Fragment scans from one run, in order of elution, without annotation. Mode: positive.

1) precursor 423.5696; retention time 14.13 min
269.1970  16 | 279.2233  12 | 297.1797  100
298.1720  26 | 309.2296  53 | 310.2997  15
311.2167  66 | 312.2748  17 | 325.2317  23
326.2638  9 | 382.1775  11 | 401.4686  8
405.3026  88 | 406.3200  29

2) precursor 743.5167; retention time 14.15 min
410.0859  28 | 411.1314  27 | 489.2998  27
539.1573  34 | 569.2130  87 | 601.5786  48
603.5970  28 | 636.5232  27 | 708.3452  35
709.4510  32 | 713.2728  100 | 714.2607  43
725.3850  90 | 726.4813  31

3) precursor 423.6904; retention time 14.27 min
195.0863  64 | 239.0730  34 | 297.2153  47
309.2623  45 | 311.2140  39 | 325.2205  52
379.2647  42 | 381.9979  100 | 401.1841  41
401.6657  58 | 404.4357  30 | 405.2952  94
406.3035  56 | 407.3474  54

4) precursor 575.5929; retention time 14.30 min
265.2288  44 | 320.1519  37 | 393.1214  50
455.3002  100 | 474.1632  38 | 495.3092  57
517.3480  51 | 529.2573  40 | 530.2163  43
531.2686  41 | 534.4284  40 | 544.5851  52
559.2875  40 | 565.0126  48

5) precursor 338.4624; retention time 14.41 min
109.1428  10 | 135.1406  27 | 156.1288  9
163.0524  9 | 184.1261  8 | 191.1738  9
193.2130  10 | 195.1040  8 | 207.1000  10
247.1062  12 | 303.2894  100 | 304.2952  22
321.2809  92 | 322.3917  20

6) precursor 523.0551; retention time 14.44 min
255.1602  7 | 268.3100  7 | 270.3196  100
271.2442  8 | 298.3582  98 | 305.1487  6
327.1369  8 | 367.0933  6 | 405.3656  6
477.2945  8 | 479.3903  10 | 489.7930  10
503.3697  7 | 505.3079  6

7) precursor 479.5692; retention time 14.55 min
156.8038  7 | 197.0874  100 | 198.1155  14
239.0360  23 | 299.2407  7 | 355.2005  7
364.2719  7 | 392.3656  9 | 452.3343  8
457.3231  14 | 458.7269  19 | 460.2096  15
461.2126  13 | 469.8655  8

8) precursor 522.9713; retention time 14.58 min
270.3134  100 | 296.2971  28 | 298.3265  73
299.0225  26 | 301.2092  19 | 351.1580  20
365.1634  23 | 381.1785  26 | 396.1329  19
463.3684  36 | 465.3550  95 | 477.0052  21
488.2188  32 | 507.3795  29

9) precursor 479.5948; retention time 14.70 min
197.0290  100 | 198.0711  28 | 215.7954  33
239.1090  45 | 310.9400  28 | 315.2097  39
342.2102  31 | 353.9741  36 | 388.1783  66
434.7473  25 | 457.2094  33 | 462.4290  26
463.1469  34 | 466.1154  25

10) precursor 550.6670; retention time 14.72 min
297.3270  5 | 298.3207  100 | 299.3320  21
341.1356  5 | 349.1725  6 | 393.0926  10
425.1857  7 | 465.2153  15 | 466.1888  5
467.1785  4 | 504.2939  5 | 507.3186  6
533.1526  7 | 535.4138  9

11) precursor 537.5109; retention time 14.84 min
197.0662  13 | 198.0796  1 | 213.0569  8
255.1042  100 | 256.1414  11 | 425.2090  2
428.1796  1 | 465.1910  2 | 475.2505  2
481.2717  1 | 491.3676  12 | 492.3764  4
506.5039  1 | 527.2101  2

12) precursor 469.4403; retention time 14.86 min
175.1599  58 | 283.1266  100 | 305.2309  47
327.1375  54 | 329.1992  59 | 339.2229  44
345.0443  46 | 377.2109  52 | 393.2440  52
399.2544  47 | 407.7837  42 | 429.3706  47
435.2612  63 | 452.3285  47

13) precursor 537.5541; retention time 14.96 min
197.1407  18 | 198.0423  3 | 213.0779  10
215.0739  2 | 255.1440  100 | 256.1300  10
287.0388  2 | 441.1129  2 | 464.3349  2
481.3576  2 | 491.2113  3 | 497.2023  32
502.1165  2 | 507.2787  2

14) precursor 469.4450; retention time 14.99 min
242.8045  35 | 283.1152  59 | 320.1154  45
328.2568  70 | 337.1091  50 | 339.1755  63
385.8547  50 | 407.2937  64 | 413.1990  49
414.2099  55 | 433.1695  59 | 440.7631  33
450.9557  56 | 451.2938  100

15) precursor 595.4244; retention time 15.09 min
213.0450  5 | 255.1193  35 | 271.1432  21
272.1703  3 | 273.1272  3 | 313.1635  100
314.1522  11 | 324.2530  2 | 469.2946  4
527.0728  2 | 549.2030  2 | 558.3043  2
577.2926  5 | 593.3778  3

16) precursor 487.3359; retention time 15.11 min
201.0219  6 | 244.1048  7 | 269.2405  5
277.3343  6 | 305.1071  24 | 315.1562  6
316.1358  5 | 367.3139  5 | 369.3058  5
441.1485  9 | 445.2345  100 | 446.2487  32
468.4106  9 | 471.3021  6

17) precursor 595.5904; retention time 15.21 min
213.0673  3 | 255.1235  29 | 256.1633  4
271.1188  19 | 272.1429  2 | 273.0280  2
297.1469  2 | 313.1614  100 | 314.1971  11
469.1820  2 | 509.1917  2 | 551.0727  2
551.2646  3 | 577.3018  2

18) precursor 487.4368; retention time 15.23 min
193.1465  5 | 305.0417  20 | 311.0445  5
331.1156  6 | 415.3264  5 | 429.3595  5
431.3618  6 | 433.1784  6 | 441.2104  7
444.1782  8 | 445.2307  100 | 446.2456  34
468.4915  12 | 471.2427  5

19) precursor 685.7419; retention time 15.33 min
326.1489  100 | 328.3267  29 | 351.1146  26
541.3967  30 | 544.7103  28 | 557.2875  31
638.1519  41 | 640.3615  67 | 649.3000  37
661.8995  55 | 670.2834  30 | 675.7720  39
681.4506  29 | 683.2633  54

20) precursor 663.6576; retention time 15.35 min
336.0952  1 | 489.3594  5 | 490.3554  2
495.2293  30 | 496.2697  18 | 497.3052  4
549.2772  2 | 551.3008  91 | 551.8431  2
552.2633  31 | 553.2592  3 | 607.3025  100
608.2659  34 | 609.2236  3

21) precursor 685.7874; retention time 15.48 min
309.0220  14 | 326.1517  100 | 338.2405  17
514.0619  14 | 515.2745  15 | 529.1467  15
537.1511  15 | 557.3928  24 | 578.4906  13
640.2788  24 | 641.3474  38 | 650.4495  15
667.3353  52 | 669.1866  20

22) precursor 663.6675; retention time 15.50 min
336.1228  9 | 495.2148  32 | 496.3054  17
497.2052  7 | 543.2562  8 | 544.3642  3
549.3176  9 | 550.2582  3 | 551.2684  86
552.2621  32 | 553.2961  5 | 606.8566  2
607.3351  100 | 608.2999  29

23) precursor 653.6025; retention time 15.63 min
271.0204  9 | 271.2047  6 | 313.1420  54
314.1731  5 | 329.1560  29 | 330.1377  11
371.2125  100 | 372.2244  20 | 373.1776  6
567.2719  6 | 574.0231  5 | 589.1783  4
596.1696  4 | 637.3032  6

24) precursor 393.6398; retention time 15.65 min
134.0613  43 | 150.0110  50 | 195.0336  46
218.8970  45 | 267.0851  38 | 268.1112  81
269.1651  73 | 301.1155  33 | 311.1140  43
322.1093  34 | 337.2552  39 | 372.7077  52
377.2468  100 | 377.9752  63

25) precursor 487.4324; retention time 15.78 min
164.9861  3 | 305.1183  33 | 315.1840  4
329.9645  6 | 346.1780  5 | 367.1744  5
371.1875  3 | 380.2404  4 | 408.2405  4
441.1835  3 | 442.3051  5 | 445.2294  100
446.2708  31 | 463.0861  2

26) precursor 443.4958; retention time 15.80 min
193.0795  45 | 261.0562  82 | 262.0690  58
315.1025  63 | 323.2719  49 | 372.2722  69
383.1467  78 | 403.1796  47 | 409.2189  94
424.1994  98 | 425.1560  77 | 426.3143  100
427.0567  72 | 427.4118  87

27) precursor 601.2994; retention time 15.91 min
319.2910  12 | 346.9905  12 | 349.1416  99
349.3279  13 | 350.1523  24 | 351.1749  11
375.1521  14 | 415.0644  12 | 530.3353  11
545.4960  13 | 549.3345  11 | 561.2184  47
599.2499  100 | 599.4574  59

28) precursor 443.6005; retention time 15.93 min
164.9913  17 | 171.1623  16 | 187.2092  28
261.1673  39 | 323.2037  15 | 360.2358  20
392.3037  16 | 393.2773  14 | 397.2546  16
399.1770  27 | 409.3097  19 | 425.2647  31
427.2608  100 | 428.2420  14

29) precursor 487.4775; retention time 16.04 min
305.0815  22 | 315.2183  4 | 340.0532  4
345.1676  7 | 390.8968  4 | 415.1525  4
424.1547  5 | 431.2719  4 | 433.2144  7
441.2960  7 | 443.2966  5 | 445.2335  100
446.1746  19 | 447.1547  5

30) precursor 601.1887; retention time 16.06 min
197.0531  3 | 332.2108  3 | 349.1431  8
375.1175  4 | 405.2095  3 | 415.2221  11
433.2718  4 | 439.4283  3 | 467.2404  3
503.2119  6 | 556.3494  4 | 561.2541  26
583.3425  10 | 599.2059  100

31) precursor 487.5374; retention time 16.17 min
165.0765  4 | 244.2094  4 | 261.0845  8
305.0338  17 | 305.2086  6 | 315.0925  7
372.2719  7 | 393.2423  4 | 441.2373  6
445.2419  100 | 446.2284  23 | 447.2181  8
452.2720  4 | 468.3610  7

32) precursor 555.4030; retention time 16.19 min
311.1114  5 | 314.1177  6 | 371.2001  9
461.3976  26 | 464.9286  5 | 466.9594  6
511.2301  8 | 514.3643  5 | 514.5693  6
519.3800  100 | 520.3793  11 | 537.1356  9
538.1903  6 | 539.2939  5

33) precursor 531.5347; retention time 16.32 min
238.9906  35 | 337.1469  32 | 345.2205  25
349.1550  100 | 359.3526  22 | 365.1783  18
402.3029  18 | 473.3849  21 | 485.2716  27
487.2643  20 | 489.2243  37 | 513.3239  66
515.2951  28 | 522.4602  51

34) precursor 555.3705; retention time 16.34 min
177.0928  27 | 313.1469  16 | 317.3061  27
327.1573  29 | 371.1574  54 | 404.0731  26
415.1780  20 | 473.2964  25 | 508.3355  23
509.0871  31 | 519.3827  100 | 537.1538  31
538.1720  27 | 540.4006  18

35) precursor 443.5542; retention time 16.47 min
126.1468  25 | 147.1780  29 | 188.8342  28
255.1703  43 | 261.0471  100 | 285.9608  27
287.1378  66 | 311.1786  24 | 329.0989  68
354.2717  45 | 358.7725  41 | 386.6786  53
403.0531  30 | 425.2740  40

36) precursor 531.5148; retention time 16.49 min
188.1780  20 | 297.1486  20 | 305.1821  26
349.1479  100 | 350.1829  22 | 403.0844  23
411.2982  33 | 429.3658  20 | 473.3221  31
485.2916  26 | 489.2873  52 | 490.1103  20
512.2095  23 | 515.2718  23

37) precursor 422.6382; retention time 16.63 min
134.0754  33 | 135.1427  5 | 148.1056  10
149.1036  6 | 195.1114  11 | 196.0444  5
296.2470  8 | 322.2772  12 | 336.2273  100
337.2268  34 | 338.2390  11 | 350.1665  5
351.1888  5 | 377.2123  6

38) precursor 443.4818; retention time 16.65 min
158.9590  26 | 245.1153  34 | 261.1689  48
262.0530  35 | 289.0532  36 | 306.3672  40
312.9909  57 | 359.7102  51 | 385.3656  38
392.2716  38 | 399.1302  100 | 399.8346  26
422.4100  66 | 427.2167  40

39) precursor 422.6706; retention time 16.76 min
134.1101  21 | 148.1390  12 | 162.0938  3
195.1016  5 | 239.0671  4 | 296.2180  3
322.2611  7 | 323.2090  5 | 336.2356  100
337.2499  26 | 338.2578  6 | 350.2260  14
351.2968  7 | 377.2083  6

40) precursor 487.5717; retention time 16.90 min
247.2405  5 | 271.0844  4 | 305.0668  18
331.2251  5 | 354.9908  4 | 367.2101  4
429.4330  4 | 441.1688  5 | 442.2582  6
445.2166  100 | 446.2325  22 | 461.8736  4
470.3065  4 | 471.3257  7

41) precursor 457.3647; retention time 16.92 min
225.0847  27 | 261.0353  55 | 300.0844  55
314.0221  28 | 315.1478  29 | 329.1113  100
330.2039  39 | 372.7406  46 | 378.1545  23
411.3034  29 | 420.7406  32 | 421.8342  23
438.2721  31 | 441.1183  33

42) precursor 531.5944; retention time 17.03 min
178.1155  36 | 324.3360  49 | 349.1709  100
350.0542  33 | 391.1782  36 | 409.2406  36
411.0922  34 | 456.9906  34 | 473.2817  56
487.1642  49 | 489.2300  68 | 490.1868  37
504.2093  46 | 513.1505  42

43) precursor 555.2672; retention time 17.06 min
177.1782  61 | 247.0843  66 | 249.0487  81
270.3031  50 | 327.0646  63 | 372.1440  64
442.1780  48 | 501.1156  49 | 508.4301  67
509.0145  57 | 512.9908  84 | 537.2409  51
537.8049  52 | 539.3935  100

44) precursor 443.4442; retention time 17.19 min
184.1156  45 | 218.0217  52 | 229.9902  27
244.0842  50 | 261.2746  33 | 262.0363  34
296.2303  100 | 310.9594  41 | 353.0237  30
367.3656  39 | 407.2406  30 | 410.1466  30
424.9923  50 | 435.2717  62

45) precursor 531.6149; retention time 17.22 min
349.1178  100 | 363.4280  22 | 388.3030  20
415.2718  23 | 452.4908  20 | 485.2371  55
486.2522  24 | 486.6997  25 | 489.2552  38
512.3253  42 | 512.5789  24 | 513.1780  21
514.2245  33 | 515.1511  41

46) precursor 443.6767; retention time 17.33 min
153.0222  52 | 161.1469  48 | 261.0052  43
268.0532  48 | 271.1583  69 | 277.0844  63
300.3032  45 | 316.1829  47 | 380.3032  55
385.2413  43 | 397.2068  96 | 399.1477  100
403.1717  55 | 419.1156  92

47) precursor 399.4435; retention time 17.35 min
204.9593  47 | 225.1156  95 | 225.9908  74
263.2406  49 | 269.0219  38 | 286.2095  31
299.0694  43 | 311.2659  38 | 341.1777  34
355.0936  41 | 359.0603  40 | 380.2440  83
381.2408  100 | 383.2553  78

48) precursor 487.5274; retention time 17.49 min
212.8799  4 | 213.0224  3 | 221.7476  4
265.1469  3 | 280.2104  3 | 305.0718  13
344.0532  5 | 353.3065  5 | 360.1940  9
409.6781  7 | 445.2000  100 | 446.2014  25
470.3541  10 | 471.4594  3

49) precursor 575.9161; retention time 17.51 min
209.2095  32 | 238.3032  31 | 263.1263  35
265.2006  81 | 296.2405  53 | 407.1156  47
455.3083  100 | 463.3029  33 | 471.3032  42
477.0219  34 | 484.5876  32 | 497.3661  31
514.9282  60 | 552.8969  66

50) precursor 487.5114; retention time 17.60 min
305.0562  39 | 344.2407  8 | 345.1782  9
346.1156  9 | 350.3030  8 | 355.2093  10
363.7093  8 | 370.7740  12 | 386.2404  9
430.1469  9 | 445.2686  100 | 446.1215  13
471.2370  11 | 478.8029  7

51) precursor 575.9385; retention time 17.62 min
185.1457  53 | 200.1466  66 | 265.2679  53
319.1819  100 | 339.2084  68 | 340.2473  47
393.0529  71 | 445.0531  59 | 455.3285  62
456.2430  45 | 529.0851  88 | 531.4896  50
558.2515  52 | 558.5878  65

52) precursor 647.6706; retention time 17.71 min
235.0187  8 | 273.0851  8 | 291.0493  8
292.0605  8 | 329.1986  10 | 347.1830  9
385.1803  29 | 386.2427  13 | 441.2252  100
442.2847  18 | 535.2365  8 | 591.3029  43
592.2070  10 | 592.3671  6

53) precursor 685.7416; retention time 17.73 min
345.0317  86 | 346.2106  71 | 428.9382  80
430.0849  89 | 430.9561  78 | 513.7164  73
561.4773  70 | 604.5103  71 | 615.6185  100
617.7415  66 | 619.8656  71 | 630.1791  65
640.3470  100 | 672.8344  91

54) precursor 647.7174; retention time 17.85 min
235.0308  8 | 291.1274  15 | 329.1933  16
347.1443  12 | 385.1860  28 | 386.1731  9
403.2603  8 | 441.2510  100 | 442.2474  30
552.7629  18 | 591.3488  59 | 591.7571  6
592.2598  34 | 601.6870  8

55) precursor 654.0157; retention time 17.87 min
545.3594  77 | 553.7671  95 | 554.3082  100
583.7621  97 | 584.3224  70 | 584.8325  52
592.7643  74 | 593.2811  99 | 624.3030  63
642.6260  51 | 642.9811  75 | 643.2133  46
643.4952  72 | 643.9175  63

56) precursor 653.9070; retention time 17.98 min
545.3104  62 | 553.8083  100 | 554.2983  75
583.7700  55 | 592.7216  73 | 593.2653  57
593.7554  57 | 624.2107  42 | 640.7776  49
642.4931  42 | 642.8896  71 | 643.1448  47
643.6263  74 | 644.1626  44

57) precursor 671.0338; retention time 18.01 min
360.1459  23 | 434.6686  100 | 435.1802  56
435.6570  41 | 436.1643  19 | 570.6730  45
571.2202  26 | 649.6610  17 | 658.8444  14
659.2800  19 | 659.5755  15 | 659.9888  16
660.5859  14 | 660.9575  22

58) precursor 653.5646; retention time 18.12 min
417.7227  40 | 440.2704  37 | 545.2631  51
553.7239  100 | 554.8176  43 | 583.6738  44
593.2750  43 | 623.7545  60 | 640.5950  35
641.8369  60 | 642.8697  92 | 643.3582  90
643.9650  58 | 651.7367  47

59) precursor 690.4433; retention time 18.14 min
350.1865  52 | 368.1155  50 | 432.1781  58
465.3093  51 | 476.0218  57 | 549.3806  100
549.6216  71 | 550.5203  64 | 605.7461  71
611.3976  47 | 637.4596  73 | 651.2092  50
673.0854  61 | 688.3607  82

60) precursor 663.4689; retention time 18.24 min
336.0563  36 | 543.3297  58 | 549.1825  30
550.2334  24 | 551.2336  100 | 552.3091  35
577.6484  26 | 604.3911  24 | 607.3251  100
619.3786  21 | 642.0336  23 | 653.3295  23
659.0856  27 | 661.1999  23

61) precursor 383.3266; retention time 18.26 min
113.1157  16 | 215.0531  18 | 257.0844  16
283.0839  35 | 283.7487  12 | 284.1002  100
285.0164  35 | 301.8722  16 | 302.8861  11
305.9911  12 | 336.1089  15 | 360.3345  18
369.8351  16 | 377.0841  11

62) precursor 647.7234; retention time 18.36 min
291.0721  13 | 385.1561  28 | 403.2358  13
441.2746  100 | 442.2290  32 | 495.8345  15
527.3633  24 | 559.0842  13 | 566.2753  13
567.2408  22 | 591.2378  38 | 592.2480  33
603.3587  19 | 630.2283  24

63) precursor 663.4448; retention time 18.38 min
495.1789  24 | 496.2036  22 | 530.5577  17
543.3819  100 | 544.3748  26 | 549.3454  32
551.2621  98 | 552.1886  35 | 607.3486  83
608.2590  22 | 616.6473  25 | 642.5982  16
644.3655  16 | 647.3495  27

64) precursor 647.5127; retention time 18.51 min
235.0839  18 | 385.3269  21 | 414.2407  15
441.2370  100 | 443.2437  23 | 527.3455  30
591.3030  64 | 592.2418  17 | 603.1494  48
605.2719  17 | 624.8289  21 | 627.7614  19
630.1785  40 | 633.5219  15

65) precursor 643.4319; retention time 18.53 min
340.9907  54 | 389.9908  41 | 554.2449  47
557.9594  41 | 564.9293  80 | 580.2377  37
582.1887  92 | 597.2720  50 | 599.2451  98
601.1498  50 | 604.9972  44 | 624.3250  100
625.2729  53 | 627.2521  42

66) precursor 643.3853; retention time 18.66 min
514.1467  46 | 527.0853  48 | 529.5056  56
531.2718  52 | 542.6360  53 | 546.2097  78
562.4599  53 | 570.4613  69 | 580.2728  45
585.6218  67 | 595.6163  100 | 599.1827  91
627.7407  94 | 633.0532  60

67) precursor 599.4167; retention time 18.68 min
320.9905  37 | 397.6781  41 | 477.1449  51
497.1108  50 | 548.3081  41 | 551.2747  31
552.8979  41 | 555.1030  34 | 561.5531  62
573.7893  66 | 579.3351  49 | 582.2577  100
583.2054  35 | 589.4602  31

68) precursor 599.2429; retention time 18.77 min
354.2419  62 | 466.7409  54 | 475.9291  56
501.8283  69 | 518.3330  64 | 527.6167  50
552.3065  57 | 554.9611  52 | 555.2638  85
557.5843  49 | 577.9774  100 | 581.1352  48
583.1163  57 | 585.2762  63

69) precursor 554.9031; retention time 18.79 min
325.9843  27 | 326.2275  100 | 327.1997  51
417.1156  33 | 435.1808  27 | 464.5532  35
481.8344  32 | 491.7721  25 | 507.1782  25
511.0533  29 | 533.0612  25 | 535.1367  46
542.8658  24 | 544.8345  37

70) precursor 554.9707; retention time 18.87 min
206.1471  34 | 227.0721  39 | 244.0217  32
278.9592  46 | 326.1996  100 | 370.9594  29
455.1942  71 | 463.2441  30 | 473.3908  28
491.0930  41 | 491.4031  28 | 509.0265  35
511.2718  31 | 519.4938  44

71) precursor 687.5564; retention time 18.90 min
381.2105  57 | 436.8971  81 | 488.9905  57
515.3657  56 | 523.8031  100 | 537.2097  47
588.9012  49 | 597.4333  82 | 607.3031  59
640.0221  53 | 640.9688  72 | 642.1782  82
660.6467  53 | 664.4623  55

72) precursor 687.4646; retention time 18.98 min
374.0842  42 | 375.3030  60 | 510.7093  100
511.2271  33 | 597.0531  57 | 597.3636  34
600.5221  37 | 624.1472  36 | 639.7211  73
640.1523  46 | 651.2446  34 | 654.6226  47
669.2338  53 | 671.2644  57

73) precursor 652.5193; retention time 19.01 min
229.1467  29 | 244.0791  100 | 244.9905  20
324.6829  23 | 440.2611  65 | 574.8967  27
591.0218  20 | 598.1780  29 | 608.0219  18
608.4289  38 | 629.8344  18 | 635.2091  34
636.9291  47 | 637.9609  19

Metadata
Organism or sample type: Fungi
Acquired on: amaZon X
Preparation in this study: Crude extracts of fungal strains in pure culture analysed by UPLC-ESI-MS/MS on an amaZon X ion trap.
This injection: method: UPLC-ESI-MS/MS, amaZon X; setting: root endosphere isolate; material: crude extract of pure fungal culture
Dataset: Metabolomics-based chemotaxonomy of root endophytic fungi - UPLC-ESI-MS/MS dataset
